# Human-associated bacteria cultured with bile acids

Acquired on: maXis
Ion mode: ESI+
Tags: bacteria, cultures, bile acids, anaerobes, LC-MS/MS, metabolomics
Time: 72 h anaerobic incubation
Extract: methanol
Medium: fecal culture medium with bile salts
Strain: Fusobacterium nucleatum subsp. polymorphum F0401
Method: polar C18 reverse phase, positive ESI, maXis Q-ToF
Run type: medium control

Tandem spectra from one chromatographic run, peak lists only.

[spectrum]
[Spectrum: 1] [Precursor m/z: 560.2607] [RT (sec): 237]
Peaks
93.078 [0.026]
109.100 [0.031]
134.101 [0.024]
167.020 [0.029]
169.082 [0.045]
188.032 [0.025]
196.978 [0.023]
224.009 [0.039]
225.159 [0.024]
348.192 [0.026]
382.256 [0.028]
426.232 [0.030]
454.187 [0.029]
503.227 [0.023]
504.211 [0.050]
514.302 [0.034]
524.242 [0.035]
534.779 [0.026]
554.151 [0.030]
554.271 [0.025]
558.232 [0.049]
560.265 [1.000]

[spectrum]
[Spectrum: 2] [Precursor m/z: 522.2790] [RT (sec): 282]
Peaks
126.062 [0.092]
147.117 [0.082]
148.003 [1.000]
152.056 [0.082]
162.114 [0.141]
224.939 [0.097]
262.928 [0.079]
330.976 [0.121]
342.877 [0.092]
350.896 [0.158]
361.257 [0.079]
376.850 [0.089]
379.250 [0.144]
397.269 [0.218]
399.273 [0.097]
412.143 [0.084]
428.073 [0.119]
468.262 [0.092]
469.252 [0.129]
486.262 [0.294]
487.268 [0.171]
504.281 [0.087]

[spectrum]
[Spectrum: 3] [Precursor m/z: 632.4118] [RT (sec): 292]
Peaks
319.240 [0.023]
337.251 [0.048]
338.259 [0.020]
355.263 [1.000]
356.266 [0.256]
357.269 [0.045]
373.274 [0.221]
374.275 [0.061]
410.258 [0.031]
431.277 [0.194]
432.282 [0.034]
447.242 [0.116]
448.246 [0.033]
465.253 [0.246]
466.254 [0.079]
483.265 [0.067]

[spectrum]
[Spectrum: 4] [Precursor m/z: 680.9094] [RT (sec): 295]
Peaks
324.241 [0.054]
355.263 [1.000]
356.265 [0.247]
373.276 [0.424]
374.277 [0.077]
391.281 [0.057]
401.252 [0.068]
419.263 [0.102]
428.265 [0.092]
428.767 [0.052]
431.271 [0.054]
437.277 [0.050]
438.294 [0.047]
447.244 [0.157]
448.249 [0.050]
465.253 [0.299]
466.253 [0.052]
521.270 [0.053]
545.222 [0.061]
589.369 [0.053]
632.916 [0.074]
651.385 [0.063]

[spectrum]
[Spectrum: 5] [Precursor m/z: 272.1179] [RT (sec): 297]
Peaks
83.058 [0.243]
95.082 [0.190]
107.083 [0.185]
119.091 [0.302]
149.070 [0.185]
157.016 [0.259]
160.932 [0.185]
167.033 [0.206]
197.106 [0.201]
199.152 [0.286]
203.101 [0.185]
206.105 [0.265]
209.134 [0.222]
213.064 [0.196]
217.167 [0.312]
224.125 [0.709]
229.035 [0.196]
229.108 [0.254]
233.128 [1.000]
242.133 [0.296]
254.247 [0.746]
269.113 [0.233]

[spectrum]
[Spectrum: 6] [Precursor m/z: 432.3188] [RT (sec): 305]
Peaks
80.948 [0.873]
90.976 [0.727]
135.120 [0.982]
140.066 [0.600]
158.082 [0.764]
160.080 [0.673]
160.119 [0.818]
162.145 [0.836]
173.102 [0.673]
201.161 [0.818]
203.175 [0.655]
230.908 [0.582]
231.172 [1.000]
231.954 [0.636]
241.207 [0.818]
282.134 [0.691]
284.956 [0.618]
296.896 [0.727]
304.185 [0.582]
307.206 [0.600]
322.873 [0.564]
407.038 [0.891]

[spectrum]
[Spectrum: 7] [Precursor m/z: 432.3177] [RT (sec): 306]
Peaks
76.037 [0.427]
109.105 [0.510]
120.090 [0.344]
164.928 [0.427]
201.164 [0.438]
210.116 [0.375]
211.146 [0.615]
213.162 [0.427]
216.121 [0.354]
217.184 [0.479]
223.134 [0.365]
224.126 [0.448]
226.041 [0.531]
229.160 [0.427]
243.173 [0.729]
264.074 [0.396]
281.043 [0.375]
318.917 [0.375]
326.942 [0.458]
339.271 [1.000]
352.877 [0.385]
388.192 [0.344]

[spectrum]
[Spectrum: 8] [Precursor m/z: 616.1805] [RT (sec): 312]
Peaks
116.069 [0.371]
153.057 [0.328]
158.961 [0.414]
204.976 [0.552]
227.976 [0.319]
238.942 [0.414]
290.926 [0.431]
310.887 [0.431]
329.958 [0.396]
334.180 [0.371]
385.173 [0.354]
413.968 [0.561]
431.874 [0.336]
456.001 [0.896]
466.804 [0.586]
525.332 [0.371]
540.010 [0.448]
552.983 [0.328]
558.008 [0.655]
558.031 [0.621]
568.284 [0.362]
616.179 [1.000]

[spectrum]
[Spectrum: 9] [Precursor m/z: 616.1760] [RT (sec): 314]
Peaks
147.007 [0.171]
164.958 [0.167]
254.928 [0.338]
276.922 [0.167]
296.884 [0.184]
308.992 [0.205]
331.965 [0.231]
357.004 [0.244]
371.968 [0.171]
411.990 [0.303]
415.978 [0.487]
475.995 [0.239]
477.991 [0.415]
480.201 [0.244]
494.897 [0.222]
506.975 [0.171]
509.047 [0.201]
540.010 [1.000]
557.170 [0.517]
558.164 [0.256]
595.236 [0.167]
616.182 [0.316]

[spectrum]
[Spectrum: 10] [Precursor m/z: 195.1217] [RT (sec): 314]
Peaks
84.958 [0.232]
105.043 [0.088]
107.049 [0.555]
120.082 [0.081]
128.938 [0.064]
132.925 [0.070]
133.956 [0.075]
134.100 [0.092]
134.933 [0.053]
135.044 [1.000]
147.858 [0.099]
151.059 [0.075]
168.924 [0.081]
193.043 [0.079]

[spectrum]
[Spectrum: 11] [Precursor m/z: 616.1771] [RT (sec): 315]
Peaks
164.933 [0.437]
212.144 [0.401]
227.947 [0.296]
270.985 [0.289]
274.922 [0.310]
288.917 [0.352]
290.904 [0.282]
325.889 [0.296]
333.944 [0.345]
334.907 [0.366]
352.947 [0.465]
355.030 [0.359]
362.870 [0.310]
393.965 [0.437]
406.864 [0.296]
415.974 [0.289]
452.422 [0.359]
457.986 [0.324]
540.003 [0.937]
557.176 [1.000]
558.015 [0.591]
580.993 [0.338]

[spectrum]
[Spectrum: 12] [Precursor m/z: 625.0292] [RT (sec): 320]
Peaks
331.952 [0.030]
393.973 [0.029]
413.977 [0.026]
415.975 [0.025]
455.987 [0.025]
475.994 [0.047]
477.989 [0.072]
540.005 [0.166]
558.016 [0.056]
622.029 [1.000]
623.032 [0.160]

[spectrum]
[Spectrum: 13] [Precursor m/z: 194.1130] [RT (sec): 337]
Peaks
84.959 [0.080]
98.985 [0.092]
107.048 [0.826]
112.962 [0.092]
123.089 [0.097]
134.098 [0.080]
134.941 [0.075]
135.043 [1.000]
135.079 [0.048]
151.045 [0.148]
191.959 [0.085]

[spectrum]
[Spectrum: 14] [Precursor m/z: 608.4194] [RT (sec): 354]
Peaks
135.115 [0.032]
161.132 [0.039]
175.148 [0.023]
195.139 [0.048]
247.169 [0.029]
261.185 [0.025]
275.196 [0.022]
321.255 [0.029]
339.267 [0.042]
357.278 [1.000]
358.280 [0.283]
359.285 [0.052]
394.262 [0.046]
403.270 [0.037]
412.270 [0.060]
431.246 [0.143]
432.246 [0.038]
449.260 [0.214]
450.271 [0.064]
467.267 [0.145]
468.274 [0.061]
608.415 [0.035]

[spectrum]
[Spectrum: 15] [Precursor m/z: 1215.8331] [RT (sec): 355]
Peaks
431.255 [0.052]
437.267 [0.081]
823.539 [1.000]
824.544 [0.517]
825.544 [0.154]
826.543 [0.031]
829.557 [0.194]
830.564 [0.041]

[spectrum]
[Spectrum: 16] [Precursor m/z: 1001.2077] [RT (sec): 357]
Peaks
357.276 [0.125]
358.290 [0.027]
421.284 [0.031]
599.414 [0.086]
599.916 [0.041]
600.425 [0.022]
608.419 [1.000]
608.920 [0.834]
609.422 [0.362]
609.918 [0.104]
610.418 [0.031]
823.541 [0.090]
824.550 [0.044]
825.552 [0.028]

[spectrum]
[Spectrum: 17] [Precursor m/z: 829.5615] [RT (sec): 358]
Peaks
135.119 [0.029]
184.074 [0.053]
357.275 [0.050]
415.282 [0.104]
416.284 [0.034]
437.118 [0.022]
437.191 [0.314]
437.262 [1.000]
438.198 [0.136]
438.268 [0.255]
439.271 [0.069]
455.272 [0.028]
468.269 [0.025]
757.504 [0.029]
758.519 [0.021]
829.559 [0.064]

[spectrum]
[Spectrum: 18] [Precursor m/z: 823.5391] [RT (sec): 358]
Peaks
169.065 [0.029]
358.287 [0.023]
397.273 [0.026]
415.201 [0.044]
415.248 [0.026]
415.289 [0.037]
416.285 [0.026]
431.253 [0.101]
432.275 [0.025]
433.263 [0.039]
433.297 [0.028]
437.180 [0.023]
437.268 [0.144]
450.257 [0.035]
467.272 [0.054]
513.299 [0.025]
524.719 [0.031]
591.892 [0.026]
627.400 [0.174]
627.890 [0.081]
628.394 [0.092]
823.538 [1.000]

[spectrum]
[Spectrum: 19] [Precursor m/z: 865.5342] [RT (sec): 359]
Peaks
80.947 [0.168]
187.130 [0.058]
210.047 [0.065]
245.135 [0.049]
337.279 [0.083]
415.306 [0.080]
437.265 [0.184]
438.254 [0.081]
455.206 [0.070]
455.266 [0.053]
473.241 [1.000]
474.205 [0.060]
474.237 [0.136]
475.236 [0.153]
476.226 [0.069]
476.246 [0.080]
478.304 [0.058]
647.392 [0.052]
709.951 [0.060]
824.562 [0.072]
825.553 [0.053]
851.019 [0.050]

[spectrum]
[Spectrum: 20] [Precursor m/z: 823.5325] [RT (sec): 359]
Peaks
99.986 [0.095]
117.999 [0.097]
184.079 [0.097]
414.245 [0.113]
420.878 [0.095]
431.251 [0.293]
431.283 [0.204]
432.258 [0.178]
437.183 [0.152]
437.268 [0.372]
449.258 [0.806]
450.268 [0.214]
467.266 [0.630]
485.298 [0.117]
537.797 [0.099]
579.168 [0.093]
600.888 [0.097]
627.407 [0.137]
696.137 [0.097]
702.409 [0.099]
757.457 [0.107]
823.538 [1.000]

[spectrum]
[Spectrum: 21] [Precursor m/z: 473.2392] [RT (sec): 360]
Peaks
80.949 [0.499]
135.003 [0.083]
217.195 [0.054]
395.227 [0.255]
400.973 [0.122]
409.199 [0.095]
413.213 [0.066]
413.265 [0.083]
415.280 [1.000]
415.766 [0.141]
417.299 [0.063]
423.174 [0.105]
431.246 [0.440]
433.240 [0.090]
433.290 [0.122]
437.262 [0.372]
438.271 [0.151]
449.255 [0.270]
454.252 [0.068]
467.263 [0.212]
468.272 [0.068]
471.243 [0.092]

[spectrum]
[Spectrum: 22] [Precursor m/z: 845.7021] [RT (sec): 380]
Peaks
161.027 [0.119]
184.074 [1.000]
185.080 [0.271]
200.952 [0.096]
226.952 [0.140]
336.923 [0.074]
377.264 [0.072]
430.152 [0.074]
437.176 [0.131]
451.181 [0.078]
514.858 [0.076]
527.121 [0.117]
588.917 [0.096]
638.624 [0.144]
661.623 [0.133]
672.295 [0.088]
721.448 [0.072]
721.488 [0.078]
762.900 [0.090]
785.437 [0.076]
799.011 [0.080]
842.003 [0.074]

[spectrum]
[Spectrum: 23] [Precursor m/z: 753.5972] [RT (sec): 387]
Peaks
80.948 [0.146]
84.046 [0.120]
86.096 [0.194]
95.088 [0.097]
146.985 [0.258]
184.073 [1.000]
204.087 [0.107]
216.921 [0.164]
226.952 [0.105]
264.267 [0.102]
264.930 [0.097]
266.256 [0.102]
346.783 [0.097]
416.897 [0.100]
419.181 [0.307]
530.524 [0.107]
570.526 [0.304]
571.470 [0.107]
573.467 [0.123]
617.537 [0.113]
633.623 [0.205]
695.526 [0.123]

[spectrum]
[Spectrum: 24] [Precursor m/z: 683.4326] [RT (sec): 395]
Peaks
81.068 [0.059]
90.976 [0.067]
101.036 [0.054]
126.053 [0.056]
158.963 [0.064]
171.064 [0.089]
184.074 [0.077]
208.910 [0.045]
226.953 [0.130]
287.832 [0.054]
292.235 [0.056]
306.918 [0.047]
337.139 [0.084]
345.240 [0.059]
355.080 [0.088]
385.252 [0.062]
463.815 [0.064]
477.540 [0.091]
550.282 [0.062]
596.164 [0.049]
681.479 [0.066]
683.442 [1.000]

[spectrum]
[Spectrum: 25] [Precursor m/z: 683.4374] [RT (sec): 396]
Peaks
123.118 [0.073]
128.955 [0.065]
174.952 [0.069]
195.093 [0.102]
200.953 [0.084]
210.052 [0.080]
242.939 [0.086]
253.974 [0.073]
264.269 [0.192]
266.991 [0.063]
275.909 [0.060]
298.884 [0.076]
352.798 [0.091]
352.931 [0.086]
374.910 [0.073]
400.118 [0.076]
425.012 [0.104]
446.827 [0.071]
456.106 [0.071]
507.235 [0.063]
624.319 [0.063]
683.434 [1.000]

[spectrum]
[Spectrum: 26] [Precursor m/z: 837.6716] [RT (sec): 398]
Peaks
86.097 [0.264]
106.110 [0.112]
146.980 [0.188]
158.965 [0.170]
184.074 [1.000]
185.080 [0.372]
186.074 [0.202]
205.095 [0.106]
226.949 [0.217]
336.930 [0.147]
363.012 [0.137]
422.941 [0.090]
498.833 [0.098]
521.236 [0.127]
654.618 [0.350]
655.610 [0.125]
656.603 [0.370]
658.475 [0.098]
778.605 [0.343]
779.612 [0.164]
780.583 [0.474]
781.595 [0.241]

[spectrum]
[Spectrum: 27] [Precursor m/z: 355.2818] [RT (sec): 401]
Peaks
77.005 [0.125]
81.002 [0.092]
90.975 [0.121]
96.994 [0.090]
97.045 [0.092]
101.041 [0.103]
107.082 [0.081]
113.044 [0.154]
135.117 [0.092]
137.098 [0.077]
145.103 [0.099]
148.088 [0.083]
149.106 [0.141]
159.115 [0.086]
161.131 [0.143]
184.888 [0.077]
185.138 [0.075]
216.930 [0.101]
241.190 [0.108]
264.270 [0.163]
353.263 [0.077]
355.282 [1.000]

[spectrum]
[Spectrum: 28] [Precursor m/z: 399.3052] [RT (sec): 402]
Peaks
128.946 [0.047]
135.003 [0.049]
151.083 [0.053]
184.074 [0.061]
186.821 [0.043]
252.129 [0.047]
263.849 [0.052]
264.198 [0.036]
264.271 [0.065]
302.868 [0.068]
315.228 [0.064]
357.184 [0.050]
359.358 [0.052]
397.248 [0.087]
399.309 [1.000]

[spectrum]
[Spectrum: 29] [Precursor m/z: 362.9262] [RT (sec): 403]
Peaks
83.061 [0.071]
90.976 [1.000]
91.980 [0.105]
107.087 [0.081]
113.044 [0.083]
158.964 [0.577]
175.056 [0.052]
185.886 [0.061]
203.178 [0.056]
239.123 [0.048]
240.987 [0.091]
264.269 [0.060]
298.243 [0.058]
301.109 [0.073]
361.147 [0.061]
361.238 [0.226]
361.272 [0.125]
361.361 [0.083]

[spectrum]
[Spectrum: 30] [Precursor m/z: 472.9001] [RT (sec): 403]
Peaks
200.951 [1.000]
210.047 [0.106]
210.816 [0.073]
212.238 [0.183]
213.061 [0.154]
223.890 [0.147]
226.955 [0.099]
265.931 [0.095]
289.068 [0.136]
304.152 [0.198]
339.311 [0.169]
353.887 [0.110]
357.196 [0.143]
371.282 [0.117]
415.284 [0.147]
459.135 [0.114]
468.235 [0.084]
471.330 [0.147]
